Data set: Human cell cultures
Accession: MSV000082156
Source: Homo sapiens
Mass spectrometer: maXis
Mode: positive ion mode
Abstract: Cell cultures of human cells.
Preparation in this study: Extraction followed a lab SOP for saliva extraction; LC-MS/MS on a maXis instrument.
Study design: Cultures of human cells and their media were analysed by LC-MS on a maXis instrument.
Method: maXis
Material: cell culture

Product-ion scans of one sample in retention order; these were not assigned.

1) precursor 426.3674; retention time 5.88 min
85.0275 999
96.0890 495
137.1323 678
154.9988 495
199.0984 385
249.9286 422
297.2041 449
304.0519 577
316.8644 495
365.7591 156
367.2771 605
368.2850 394
369.8137 623
404.2478 247

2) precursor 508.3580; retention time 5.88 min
102.0639 181
104.1057 176
179.1068 188
184.0713 999
220.0285 176
222.9806 171
314.2072 208
318.7455 176
320.8722 183
325.2766 137
374.9459 142
431.2431 203
444.7665 95
463.6936 252
465.9561 173
482.6970 98
485.7454 90
497.3537 147

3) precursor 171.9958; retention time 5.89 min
130.9684 510
131.9501 366
142.9696 210
148.9810 999
154.9581 53

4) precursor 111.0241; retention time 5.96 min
87.0052 935
91.0325 999
91.8579 727
99.0163 743
108.0170 847

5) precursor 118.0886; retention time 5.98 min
117.9554 127
118.0898 999

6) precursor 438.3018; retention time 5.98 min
209.1198 390
218.8693 396
236.9439 296
239.0571 390
262.8700 318
266.2830 999
299.2965 284
319.8189 463
334.1512 279
341.2043 318
355.1596 413
378.3092 558
393.1280 363
395.2618 368
396.8437 251
397.2622 480
408.8304 329
413.2672 435
417.2734 441
420.2982 402
422.7689 73
436.2542 390

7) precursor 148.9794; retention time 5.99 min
113.9593 96
126.9716 496
130.9650 999

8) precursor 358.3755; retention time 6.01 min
104.0486 159
170.1193 199
254.9945 209
280.1681 202
302.1279 96
336.8171 55
341.2345 103
351.8482 96
358.3703 999

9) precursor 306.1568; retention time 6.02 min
95.0889 424
101.0254 517
117.9623 459
184.0741 662
199.9366 395
215.9204 325
236.9964 569
237.9937 110
239.2399 999
240.0995 662
243.0676 476
248.8871 302
254.9585 482
256.0244 360
258.0190 465
260.0194 378
272.9850 290
273.9972 232
274.9731 412
284.1463 529
289.2752 232
295.1478 656
304.1184 128
304.1926 354

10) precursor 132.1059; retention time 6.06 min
86.0962 999
87.0877 78
113.9604 127

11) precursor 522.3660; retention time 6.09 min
162.9063 33
184.0730 999
185.0700 77
185.0941 29
213.1718 39
258.1026 43
277.8871 35
282.9262 24
319.9428 39
335.1100 47
384.9528 26
391.0655 31
409.6643 25
461.1142 21
478.7289 25
498.4848 28
504.1656 30
504.3473 57
507.9913 59

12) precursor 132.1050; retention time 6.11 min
86.0976 667
100.0145 78
100.9569 109
108.0415 119
109.0190 340
109.9997 105
111.0215 128
112.0187 39
113.0753 109
113.9639 143
114.9540 124
132.1043 999

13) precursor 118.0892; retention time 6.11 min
85.9460 152
99.5115 145
116.3490 39
118.0868 999

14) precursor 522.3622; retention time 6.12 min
104.1094 179
124.1139 251
184.0751 999
185.0697 285
259.7738 210
353.7596 31
385.2794 220
386.9878 31
411.6908 150
413.9064 303
421.2014 155
458.8755 166
466.9294 230
469.6515 205
474.7913 194
476.6651 217
476.9040 207
480.1042 148
497.7391 238
498.6952 171
504.3422 318
519.2003 72
519.6766 176

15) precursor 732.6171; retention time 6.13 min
101.0737 76
123.0404 35
129.1076 60
184.0741 999
186.0833 71
215.1484 56
292.1625 47
305.3748 45
308.1403 39
369.2029 31
383.3326 33
458.1725 43
531.3616 33
564.2045 46
590.3398 39
600.9736 35
651.5567 50
663.6172 39
690.0020 29
695.1518 41
696.0961 49
703.5608 36

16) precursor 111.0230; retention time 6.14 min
87.0047 931
88.0066 999
100.0161 939
106.0119 885

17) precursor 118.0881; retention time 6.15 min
86.5084 115
118.0848 999

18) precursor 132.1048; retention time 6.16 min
86.0530 129
86.0962 328
87.1013 195
88.8626 35
113.9713 203
114.9606 150
115.9646 189
132.1026 999

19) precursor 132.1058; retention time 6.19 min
86.0935 152
113.9644 190
132.1032 999

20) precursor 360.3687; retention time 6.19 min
114.0939 220
117.9636 216
119.0855 229
230.8879 174
238.2544 311
301.1393 210
316.8529 236
323.9241 190
342.2428 124
358.1950 170
360.3690 999

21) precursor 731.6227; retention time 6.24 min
98.0574 43
154.9640 26
184.0428 38
184.0732 999
197.1252 41
237.0732 30
253.8545 39
267.1168 27
332.0844 49
344.1732 32
521.2795 21
530.6584 43
546.6566 32
577.7609 27
628.7319 36
642.3334 40
642.3899 38
644.5839 45
644.9689 48
647.1137 38
648.0956 21
671.0474 26
713.5847 38
716.1346 31
727.4594 43
728.4646 56
729.4330 21
729.6024 35

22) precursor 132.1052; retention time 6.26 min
86.0967 999
91.9646 198
108.5233 296
132.1046 915

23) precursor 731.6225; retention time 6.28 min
81.0693 43
184.0722 999
185.0793 60
201.1320 43
255.8878 22
262.9659 46
285.1254 28
348.1324 36
350.1901 31
353.7065 37
375.9273 23
466.1569 28
517.0043 29
527.7974 27
544.0101 71
562.2349 40
655.1646 48
667.6295 26
684.7990 39
685.6369 26
686.9577 26
687.6489 35
690.8062 33
692.0303 24
706.4608 22
710.6189 34
713.6161 29
728.4635 96
729.4445 67
729.5058 23

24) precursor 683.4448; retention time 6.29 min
103.0043 223
243.1253 718
243.9346 252
274.0295 504
274.1090 563
274.9820 999
339.1021 349
359.2067 437
362.7396 708
393.9697 514
415.1728 631
419.2240 514
435.2191 553
452.9751 786
501.2547 262
555.6034 407
573.0223 446
583.9570 650
585.8710 698
598.9310 631
599.3208 320
618.7112 504
621.1489 485
622.0312 708
624.1523 407
638.2042 640
650.9927 514
654.3802 475
657.7260 611
659.8563 310
663.4394 844
679.4904 330

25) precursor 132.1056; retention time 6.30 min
86.0967 624
98.9557 83
99.9461 66
100.0532 30
100.8941 65
101.0164 170
111.0208 133
113.0180 126
115.9652 19
116.9731 78
119.9605 77
120.0314 101
132.1027 999

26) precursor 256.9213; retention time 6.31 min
136.1268 320
173.1311 448
177.9674 372
202.8682 292
215.2080 363
215.8867 245
221.0069 240
231.9004 316
233.8995 999
235.8951 429
240.2430 170
242.1396 278
252.9120 641
253.9143 452

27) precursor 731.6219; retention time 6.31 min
117.9572 36
120.0803 62
158.9885 53
184.0734 999
185.0449 31
185.0796 77
186.0801 67
276.1389 33
284.8694 46
286.0293 42
310.8739 23
344.9445 37
352.2766 60
365.2159 24
400.7710 39
483.2014 45
484.0938 20
535.7315 29
567.2502 35
582.9976 57
600.6766 38
662.7581 45
691.0552 23
712.1240 30
728.4799 38
729.3812 26

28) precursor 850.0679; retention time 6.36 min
120.0799 113
159.0820 154
187.0599 216
187.1517 157
209.0917 159
215.9693 143
217.1282 251
265.1945 177
271.0919 163
290.1655 152
346.1989 136
373.7393 173
392.2335 127
451.9492 168
471.9727 129
505.2935 117
508.2370 140
524.1698 186
541.2228 249
543.9380 136
571.3951 140
578.7440 157
608.3743 152
620.6787 154
632.4213 166
635.9456 189
676.0005 184
703.3612 200
712.6473 182
714.7210 115
770.4272 140
796.4150 122
808.0050 999
809.0049 120
819.5406 124
848.5149 191

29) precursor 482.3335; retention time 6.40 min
104.1158 135
133.0894 114
181.0929 145
198.0510 123
201.0034 149
215.7514 127
222.0398 123
267.2709 202
279.6899 118
282.9036 225
283.1740 139
285.7964 125
292.8122 135
309.2041 76
310.1231 131
310.3199 100
311.2221 227
331.7627 127
333.2381 96
341.1313 94
341.3026 999
341.9930 94
342.3168 229
343.3210 165
363.1171 110
384.8345 174
402.6763 168
409.1963 147
419.7672 100
421.2702 159
422.2626 123
460.1844 92
464.3140 370
466.2991 221
479.2329 104
480.3327 255

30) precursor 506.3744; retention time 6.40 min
104.1090 242
184.0768 441
225.9365 144
241.9863 114
255.0651 160
293.0396 180
321.8402 61
326.2601 63
327.3009 72
339.1915 140
349.8169 21
366.9683 74
369.2455 74
396.9595 61
439.1330 96
443.2779 91
461.2517 109
472.3397 69
482.7339 59
482.8255 74
487.9484 51
490.1486 67
501.4489 55
504.2986 82
504.3418 135
506.3682 999

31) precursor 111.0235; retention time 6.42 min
79.0045 181
88.0062 207
97.0097 411
97.0335 238
98.0094 217
98.9631 120
99.0068 375
100.0146 999
100.1096 57
106.0141 242
107.0127 215
111.0228 219

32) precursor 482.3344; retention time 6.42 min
81.0356 275
104.1050 138
141.0030 221
203.0346 50
209.1982 171
221.1389 229
226.8804 166
297.0039 78
310.3182 298
341.3047 999
342.3121 352
342.9727 112
348.9684 121
415.8190 110
439.7600 141
441.2438 99
464.3013 102
464.3453 171
464.3762 87
465.2927 149
465.3455 117
466.3549 89
480.3380 117
482.3294 947

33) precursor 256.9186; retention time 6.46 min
77.0092 88
97.1012 114
113.0633 62
139.1066 65
146.9595 78
158.9902 61
175.9602 64
179.8065 64
185.9658 70
195.2145 90
197.0770 71
197.1898 132
199.1584 84
210.9311 194
213.8836 69
213.9388 90
214.1099 70
215.1964 72
215.8920 137
217.8812 108
233.9010 999
234.8996 105
235.8974 239
238.9348 70
239.1397 67
240.2413 65
240.8953 65
251.9103 579
251.9543 88
252.9030 76
253.9033 92
255.0740 76
255.1059 92
255.1509 110
255.1763 69
255.2292 80

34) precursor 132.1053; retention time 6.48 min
86.0999 699
100.0109 55
109.0360 27
110.0191 253
111.0212 246
113.9658 276
115.9659 118
116.9720 180
132.1021 999

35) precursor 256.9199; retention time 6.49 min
125.0963 163
135.9720 188
172.0293 228
191.1063 178
192.9636 216
202.8709 213
210.0917 148
210.8335 166
210.8801 176
211.8720 135
230.8824 53
233.9019 999
233.9456 158
234.9305 115
235.9078 221
246.9520 181
251.9156 462
253.9044 63

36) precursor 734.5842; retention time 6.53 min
123.0812 25
125.0004 32
125.0320 31
129.1000 28
183.0528 38
184.0745 999
185.0836 23
223.0605 23
259.2429 26
260.9297 26
264.2707 25
272.1495 29
338.8747 26
478.3226 27
484.0443 23
552.5168 24
567.8044 51
588.7019 36
593.4687 22
612.0903 22
672.9550 24
684.8873 23
691.9614 25
731.6093 262
731.9093 23
732.5286 25
732.5992 68

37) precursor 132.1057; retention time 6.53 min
86.1235 999
110.0386 597
115.9672 467

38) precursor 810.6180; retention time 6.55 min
86.1060 25
104.1077 23
110.0661 24
181.1035 32
184.0744 999
185.0442 35
185.0735 20
185.0971 25
185.1623 24
216.0052 21
229.1375 28
239.2417 26
246.0948 24
292.0929 22
309.0395 24
387.8469 28
388.8127 20
402.2410 28
452.2628 26
463.2148 25
468.1990 28
470.2302 33
504.3626 26
527.9959 25
528.9988 22
551.5023 20
552.3338 30
591.2475 20
656.9981 34
703.5223 29
749.5135 29
750.1741 30
790.0106 25
800.8955 25
808.5898 54

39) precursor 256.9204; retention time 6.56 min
85.1023 230
116.9859 186
139.9859 167
140.9543 274
141.9857 126
156.8945 364
186.9338 203
210.8844 120
211.1056 140
214.9444 134
215.8838 153
215.9230 120
228.9833 52
233.9032 999
235.8921 192
237.9189 214
251.8672 159
251.9144 443
253.0389 68
253.0968 90
253.9106 183

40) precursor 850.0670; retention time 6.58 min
104.1104 448
129.1045 135
160.0740 213
166.0861 215
184.0737 206
202.0118 322
219.1509 123
259.9176 157
305.9740 208
329.9623 145
367.2098 128
441.0538 348
441.1471 131
487.2239 174
499.2517 179
506.3552 165
508.2329 138
532.5655 128
543.9464 140
587.2583 140
660.8076 210
673.3127 215
675.6904 133
785.8210 194
801.3972 150
808.0024 999
809.0313 210
813.1083 157
814.5284 143
819.9747 174
826.9887 169
828.9482 174
831.2157 201
834.6822 196
838.5990 140
846.5953 131
